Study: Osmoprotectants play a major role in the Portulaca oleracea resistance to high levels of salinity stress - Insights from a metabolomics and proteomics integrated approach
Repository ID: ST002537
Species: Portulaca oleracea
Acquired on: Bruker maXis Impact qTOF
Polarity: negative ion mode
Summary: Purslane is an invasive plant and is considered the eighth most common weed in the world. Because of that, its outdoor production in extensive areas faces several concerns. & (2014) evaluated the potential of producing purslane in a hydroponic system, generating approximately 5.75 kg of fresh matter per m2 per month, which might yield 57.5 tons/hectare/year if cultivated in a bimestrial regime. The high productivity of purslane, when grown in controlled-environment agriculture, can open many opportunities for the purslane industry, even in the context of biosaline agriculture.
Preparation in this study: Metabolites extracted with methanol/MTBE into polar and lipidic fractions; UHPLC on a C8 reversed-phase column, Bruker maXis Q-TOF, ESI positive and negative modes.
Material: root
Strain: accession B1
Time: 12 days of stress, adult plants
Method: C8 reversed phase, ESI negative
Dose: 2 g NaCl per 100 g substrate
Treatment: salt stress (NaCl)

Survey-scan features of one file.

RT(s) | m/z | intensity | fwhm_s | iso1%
1025 | 490.8 | 1.3e3 | 2 | -
1025 | 322.9 | 1.2e3 | 1 | -
1025 | 337.9 | 1.1e3 | 2 | -
1025 | 92.9 | 9.4e2 | 2 | -
1025 | 316.9 | 8.4e2 | 5 | -
1026 | 175.0 | 1.5e3 | 2 | -
1026 | 488.8 | 1.2e3 | 1 | -
1026 | 338.9 | 2.0e3 | 3 | -
1026 | 235.9 | 9.6e2 | 3 | -
1026 | 179.0 | 9.6e2 | 2 | -
1028 | 134.9 | 6.9e2 | 4 | -
1029 | 328.8 | 6.5e2 | 7 | -
1029 | 180.9 | 2.5e3 | 11 | -
1030 | 102.9 | 1.3e3 | 13 | -
1031 | 197.9 | 7.8e2 | 5 | -
1031 | 172.9 | 8.0e2 | 4 | -
1031 | 123.9 | 6.2e2 | 7 | -
1031 | 170.9 | 1.4e3 | 4 | -
1031 | 326.8 | 1.1e3 | 9 | -
1032 | 336.9 | 2.0e3 | 9 | -
1033 | 317.9 | 6.3e2 | 6 | -
1033 | 307.9 | 1.6e3 | 7 | -
1034 | 171.9 | 1.1e3 | 8 | -
1035 | 190.9 | 4.8e3 | 11 | -
1035 | 453.8 | 8.0e2 | 4 | -
1035 | 146.9 | 2.5e3 | 41 | -
1035 | 103.9 | 1.2e3 | 40 | -
1035 | 498.8 | 9.0e2 | 5 | -
1035 | 469.8 | 7.7e2 | 2 | -
1036 | 170.9 | 1.5e3 | 4 | -
1037 | 162.8 | 2.2e3 | 2 | -
1037 | 160.8 | 1.9e3 | 2 | -
1037 | 205.8 | 1.3e3 | 2 | -
1037 | 95.0 | 7.0e2 | 2 | -
1037 | 197.8 | 1.4e3 | 2 | -
1037 | 195.8 | 1.3e3 | 1 | -
1037 | 125.9 | 1.2e3 | 2 | -
1038 | 207.9 | 1.4e3 | 7 | -
1038 | 157.9 | 1.3e3 | 3 | -
1039 | 225.9 | 9.6e2 | 14 | -
